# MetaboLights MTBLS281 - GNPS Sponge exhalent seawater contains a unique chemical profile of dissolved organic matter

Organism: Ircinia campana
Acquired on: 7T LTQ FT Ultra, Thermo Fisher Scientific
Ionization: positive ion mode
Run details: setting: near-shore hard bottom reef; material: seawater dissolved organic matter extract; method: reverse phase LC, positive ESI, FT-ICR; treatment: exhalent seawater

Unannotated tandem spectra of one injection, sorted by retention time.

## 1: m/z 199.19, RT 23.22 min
70.0231; 16 | 72.9413; 8 | 80.9293; 28 | 83.0161; 27 | 83.9686; 11 | 94.9358; 13 | 95.9977; 5 | 97.0781; 20 | 97.9093; 15 | 100.1091; 6 | 108.1301; 14 | 111.1152; 13 | 113.9019; 9 | 121.0423; 21 | 123.9314; 6 | 128.0946; 5 | 139.1051; 8 | 139.9504; 9 | 143.0792; 13 | 152.9249; 8 | 154.8931; 6 | 157.1314; 43 | 163.0208; 17 | 167.0497; 10 | 171.1811; 27 | 181.0748; 100 | 182.0284; 17 | 184.1458; 28

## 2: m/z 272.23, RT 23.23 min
144.1069; 3 | 175.9358; 2 | 198.0118; 3 | 202.1913; 3 | 208.1981; 4 | 211.8631; 2 | 213.2197; 5 | 214.1165; 9 | 217.9873; 4 | 226.0330; 4 | 227.2064; 6 | 229.0190; 2 | 230.2913; 4 | 231.0402; 3 | 236.1188; 19 | 244.1300; 6 | 244.9024; 3 | 254.1509; 100 | 255.0067; 9 | 257.2201; 4

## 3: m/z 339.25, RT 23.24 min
175.0290; 4 | 197.2343; 3 | 210.9624; 5 | 234.2023; 3 | 241.2739; 3 | 249.0901; 11 | 251.2000; 5 | 263.1427; 3 | 265.0546; 8 | 266.1585; 5 | 268.0117; 3 | 269.1949; 3 | 278.9396; 8 | 281.1057; 7 | 283.1472; 8 | 291.0889; 7 | 293.2568; 7 | 295.2723; 3 | 296.3140; 6 | 297.2005; 3 | 303.1592; 27 | 304.2620; 3 | 307.0570; 4 | 311.2888; 7 | 311.8687; 4 | 321.0603; 100 | 322.0439; 15 | 323.9809; 5

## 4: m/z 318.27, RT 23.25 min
136.1398; 2 | 179.0898; 2 | 191.0948; 2 | 197.0381; 2 | 198.0309; 2 | 205.0033; 5 | 220.1438; 2 | 221.0528; 4 | 223.0132; 6 | 224.1301; 4 | 228.1415; 3 | 233.2382; 2 | 240.2781; 2 | 242.1924; 3 | 254.1051; 5 | 256.0323; 4 | 258.2190; 9 | 259.2148; 4 | 262.1853; 3 | 272.2381; 16 | 274.2526; 6 | 275.0945; 6 | 282.1861; 11 | 286.1153; 4 | 290.1901; 3 | 300.1992; 100 | 301.0272; 8 | 303.9560; 3

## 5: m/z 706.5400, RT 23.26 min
344.9509; 14 | 369.2299; 14 | 447.6936; 11 | 492.1335; 18 | 527.7784; 9 | 536.2838; 9 | 553.5757; 15 | 557.7363; 37 | 575.3591; 36 | 579.2930; 10 | 583.3253; 11 | 586.3819; 23 | 587.3666; 14 | 591.8978; 11 | 597.5651; 28 | 603.1628; 10 | 608.1888; 31 | 609.0807; 31 | 618.2452; 29 | 631.0721; 19 | 647.2979; 10 | 653.7081; 36 | 660.1818; 40 | 664.1788; 15 | 671.0048; 42 | 688.4218; 100 | 689.2322; 26 | 690.3583; 9

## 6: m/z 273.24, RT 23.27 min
108.8567; 5 | 133.0954; 5 | 170.9987; 4 | 173.1863; 6 | 185.1866; 6 | 187.1758; 8 | 188.1896; 4 | 191.1373; 10 | 195.0327; 6 | 199.2200; 5 | 199.9587; 4 | 205.1761; 4 | 209.1389; 4 | 213.1318; 20 | 214.1507; 14 | 215.1410; 5 | 217.0767; 24 | 227.2817; 15 | 228.0327; 6 | 229.0275; 5 | 230.9969; 14 | 232.0809; 11 | 237.1817; 19 | 241.1550; 6 | 244.2478; 4 | 245.0798; 22 | 254.9834; 100 | 256.2654; 12

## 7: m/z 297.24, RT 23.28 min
165.0529; 2 | 215.0862; 10 | 233.2206; 5 | 241.0361; 2 | 251.3131; 5 | 255.1755; 3 | 261.2115; 10 | 265.2902; 2 | 269.2839; 2 | 279.1681; 100 | 280.2032; 9

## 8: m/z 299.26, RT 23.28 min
96.8917; 3 | 170.9227; 3 | 197.1844; 5 | 199.0807; 3 | 203.1220; 6 | 205.2214; 5 | 209.1529; 2 | 211.1605; 4 | 217.2171; 7 | 218.2629; 2 | 221.0731; 4 | 224.9151; 3 | 227.1990; 3 | 235.1862; 11 | 237.0617; 4 | 238.1691; 3 | 239.0676; 10 | 240.0597; 6 | 242.9784; 9 | 253.1639; 63 | 256.1078; 4 | 257.0393; 7 | 263.1910; 12 | 266.7608; 3 | 267.3231; 10 | 271.0936; 13 | 281.1369; 100 | 282.1672; 15

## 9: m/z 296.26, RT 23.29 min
96.9508; 2 | 156.8971; 3 | 170.1094; 5 | 194.0680; 5 | 197.1294; 2 | 208.1326; 4 | 210.0312; 5 | 211.0789; 3 | 215.9699; 5 | 216.9298; 7 | 224.1010; 4 | 233.1785; 4 | 236.0692; 10 | 237.1505; 4 | 240.0696; 9 | 243.2037; 4 | 250.0123; 12 | 251.2630; 8 | 252.1110; 9 | 254.2131; 2 | 255.0802; 2 | 260.0809; 9 | 261.0565; 12 | 266.0938; 3 | 268.0252; 6 | 278.1426; 100 | 279.1837; 76 | 281.1778; 5

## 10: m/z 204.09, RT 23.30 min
84.0112; 2 | 125.8826; 66 | 137.9188; 14 | 144.0395; 4 | 148.1699; 2 | 162.1137; 3 | 163.0726; 5 | 167.9047; 37 | 176.1324; 4 | 185.9648; 100 | 187.0030; 4 | 189.0486; 11

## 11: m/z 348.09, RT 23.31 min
121.0027; 3 | 135.0647; 2 | 136.0947; 4 | 147.0235; 6 | 148.0812; 7 | 148.9594; 2 | 149.9807; 3 | 174.1832; 3 | 191.0621; 4 | 192.2318; 5 | 202.0177; 7 | 203.1635; 4 | 219.0523; 28 | 220.1610; 100 | 221.0194; 7 | 288.0921; 2 | 302.1839; 2 | 305.2812; 2 | 311.1162; 2 | 329.1666; 11 | 330.1220; 15

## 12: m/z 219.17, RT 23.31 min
97.0697; 7 | 106.9077; 10 | 109.1022; 6 | 110.9574; 5 | 121.1297; 27 | 123.0616; 10 | 135.0990; 56 | 145.1423; 20 | 147.0169; 35 | 149.0283; 35 | 151.0963; 7 | 159.1329; 37 | 161.0394; 36 | 163.0598; 48 | 168.1376; 5 | 169.0528; 6 | 173.0501; 11 | 175.1118; 11 | 176.1888; 5 | 177.0011; 30 | 177.9985; 5 | 187.0685; 9 | 190.0900; 9 | 191.1545; 46 | 201.0986; 100 | 202.0289; 7 | 203.1199; 71 | 204.0911; 6

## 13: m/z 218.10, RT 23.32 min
88.1003; 4 | 94.9887; 4 | 125.9722; 39 | 132.9588; 9 | 138.0415; 5 | 140.0908; 6 | 145.9310; 8 | 147.0006; 10 | 147.9738; 11 | 161.0166; 14 | 162.1060; 9 | 167.9636; 75 | 172.2179; 9 | 174.1969; 5 | 175.0210; 20 | 176.0603; 36 | 176.9583; 23 | 182.1488; 8 | 185.2306; 4 | 185.9985; 32 | 188.1331; 5 | 189.1782; 77 | 190.0287; 28 | 198.9635; 16 | 200.0871; 74 | 201.0509; 21 | 203.1405; 23 | 218.0979; 100

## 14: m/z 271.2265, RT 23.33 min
157.0639; 3 | 169.0710; 2 | 171.0049; 2 | 182.9228; 5 | 193.1718; 3 | 197.0298; 4 | 201.0769; 2 | 217.0869; 12 | 225.2253; 2 | 229.1282; 3 | 235.1784; 62 | 243.0863; 4 | 253.0703; 100

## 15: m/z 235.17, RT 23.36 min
179.0025; 100 | 189.2231; 2 | 207.0262; 2 | 217.1004; 13 | 218.1279; 2

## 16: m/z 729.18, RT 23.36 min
347.1690; 100 | 355.0592; 18 | 365.2316; 17 | 383.0497; 52 | 399.1267; 16 | 414.0290; 45 | 425.3542; 47 | 463.1405; 17 | 475.4740; 22 | 505.3467; 26 | 511.1704; 27 | 524.3229; 24 | 631.2649; 23 | 637.4886; 17 | 643.9108; 30 | 647.1728; 24 | 647.7237; 19 | 649.3697; 39 | 665.1842; 24 | 669.3370; 29 | 682.5086; 16 | 684.1706; 33 | 691.2533; 24 | 692.9023; 34 | 701.3851; 93 | 710.6093; 44 | 711.2927; 42 | 720.1169; 18

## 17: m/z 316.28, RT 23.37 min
104.8890; 3 | 105.9483; 86 | 162.0052; 3 | 185.9661; 2 | 187.9760; 3 | 189.2358; 3 | 216.0921; 4 | 232.1246; 5 | 237.1446; 3 | 240.0091; 4 | 241.1519; 3 | 242.0257; 6 | 248.0779; 4 | 254.0191; 4 | 255.2629; 74 | 256.0993; 7 | 270.1878; 24 | 270.9108; 6 | 272.3098; 3 | 273.1439; 5 | 274.0478; 8 | 280.0926; 8 | 284.1651; 6 | 286.3058; 3 | 286.8983; 3 | 298.1432; 100 | 299.1283; 13 | 302.0217; 4

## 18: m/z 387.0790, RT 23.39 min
145.0435; 3 | 147.0762; 18 | 201.1067; 4 | 203.0054; 2 | 219.1471; 4 | 237.2433; 3 | 241.0323; 5 | 259.0366; 100 | 331.2464; 2 | 341.2539; 4 | 351.0386; 2 | 368.2613; 3 | 369.1295; 14

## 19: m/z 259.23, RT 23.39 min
113.1077; 2 | 128.9604; 3 | 168.8482; 3 | 175.0058; 11 | 177.1945; 4 | 185.0839; 3 | 188.1424; 2 | 189.1306; 4 | 191.0267; 5 | 192.0914; 2 | 199.1983; 3 | 200.0925; 9 | 201.0267; 3 | 203.0891; 10 | 203.9664; 4 | 212.7809; 2 | 214.2357; 2 | 215.0711; 20 | 216.1236; 7 | 217.0235; 13 | 219.0263; 3 | 226.2299; 2 | 228.1864; 3 | 231.1506; 14 | 238.2606; 2 | 241.1015; 100 | 242.1323; 13 | 244.9724; 3

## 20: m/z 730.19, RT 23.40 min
306.0156; 25 | 322.8583; 12 | 347.0259; 36 | 401.9998; 19 | 403.2001; 18 | 412.8663; 21 | 438.4609; 16 | 449.0369; 20 | 453.5520; 25 | 554.3636; 46 | 563.0700; 21 | 574.4802; 19 | 576.3306; 35 | 617.1205; 18 | 649.2457; 13 | 656.5192; 22 | 668.1608; 21 | 670.4912; 100 | 671.5894; 49 | 674.6796; 36 | 676.4254; 39 | 683.8586; 36 | 686.3241; 84 | 697.5260; 16 | 700.2859; 17 | 702.2054; 40 | 712.0610; 91 | 721.7797; 53

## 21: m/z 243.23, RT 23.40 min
108.9942; 3 | 111.0657; 4 | 137.1408; 3 | 172.2151; 2 | 173.0516; 7 | 181.1364; 3 | 183.0483; 3 | 184.9413; 3 | 187.1390; 6 | 197.0781; 4 | 198.0622; 3 | 198.7623; 2 | 200.1381; 4 | 201.0526; 10 | 207.1788; 10 | 210.9707; 13 | 215.0384; 11 | 216.2150; 3 | 225.0664; 100 | 226.1593; 3 | 229.2075; 3

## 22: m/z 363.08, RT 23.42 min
161.1026; 3 | 163.1150; 4 | 167.1073; 3 | 208.1314; 2 | 217.0354; 12 | 218.1921; 5 | 235.0972; 29 | 236.1023; 5 | 254.9353; 3 | 265.1741; 3 | 289.2228; 3 | 300.1754; 2 | 303.1990; 5 | 307.2055; 2 | 317.2047; 4 | 318.0275; 6 | 319.1321; 3 | 320.3278; 3 | 322.3233; 4 | 326.3954; 2 | 327.2296; 4 | 331.2545; 4 | 344.1846; 14 | 345.0511; 100

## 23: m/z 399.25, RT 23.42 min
198.9439; 27 | 299.1250; 100 | 363.2018; 2 | 371.0707; 2 | 381.1841; 14

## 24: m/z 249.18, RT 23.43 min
137.0503; 3 | 193.1050; 100 | 203.1925; 3 | 207.1435; 2 | 221.1108; 4 | 231.0523; 13 | 231.7882; 3

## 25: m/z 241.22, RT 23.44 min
108.9047; 2 | 134.9263; 2 | 138.9856; 2 | 157.0611; 3 | 158.1947; 5 | 159.1384; 6 | 185.1234; 3 | 191.1332; 33 | 195.0475; 5 | 199.0113; 5 | 205.1959; 3 | 209.1086; 100 | 223.0589; 11

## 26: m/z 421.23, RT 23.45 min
146.9112; 13 | 202.8370; 7 | 221.0652; 8 | 293.1474; 3 | 321.0626; 100 | 361.2749; 3 | 363.0305; 3 | 389.0872; 2 | 403.1306; 15

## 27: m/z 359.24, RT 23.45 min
131.1767; 3 | 228.2210; 8 | 230.2937; 5 | 233.1049; 6 | 233.9765; 3 | 243.1772; 4 | 259.0593; 5 | 271.0891; 4 | 277.0969; 5 | 282.1475; 4 | 285.0765; 7 | 286.3130; 7 | 291.2242; 7 | 296.2648; 6 | 299.1327; 3 | 300.1275; 5 | 301.2259; 9 | 303.1434; 10 | 310.8277; 4 | 313.1759; 7 | 314.9233; 8 | 316.1768; 12 | 327.0881; 7 | 331.0201; 6 | 332.2828; 5 | 340.1846; 9 | 341.1575; 100 | 342.1986; 14

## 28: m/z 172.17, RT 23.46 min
59.9872; 6 | 71.9977; 2 | 88.8789; 10 | 90.0467; 5 | 112.0513; 3 | 116.0036; 44 | 128.0247; 2 | 130.0492; 100 | 130.8619; 6 | 154.0190; 13 | 155.0117; 2 | 157.1096; 3

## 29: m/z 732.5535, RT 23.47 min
281.1147; 18 | 344.9742; 29 | 378.9896; 33 | 417.1590; 19 | 430.4845; 14 | 432.1990; 10 | 476.4277; 17 | 478.5230; 24 | 482.7701; 47 | 496.2971; 13 | 502.9751; 19 | 549.6351; 29 | 555.9168; 28 | 589.5329; 46 | 590.4070; 32 | 616.4280; 24 | 633.2297; 15 | 636.7850; 54 | 651.9784; 32 | 655.1631; 11 | 659.1209; 18 | 684.2767; 45 | 686.0401; 16 | 687.2014; 24 | 687.9879; 68 | 696.2382; 19 | 714.2181; 100 | 715.4539; 15

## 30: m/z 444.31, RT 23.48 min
299.1618; 2 | 317.1898; 2 | 383.1765; 3 | 384.2919; 2 | 398.3392; 2 | 399.1023; 100 | 399.8987; 4 | 400.9448; 3 | 401.6798; 3 | 408.1272; 3 | 412.1436; 4 | 426.1843; 23 | 427.1902; 26 | 435.3055; 2
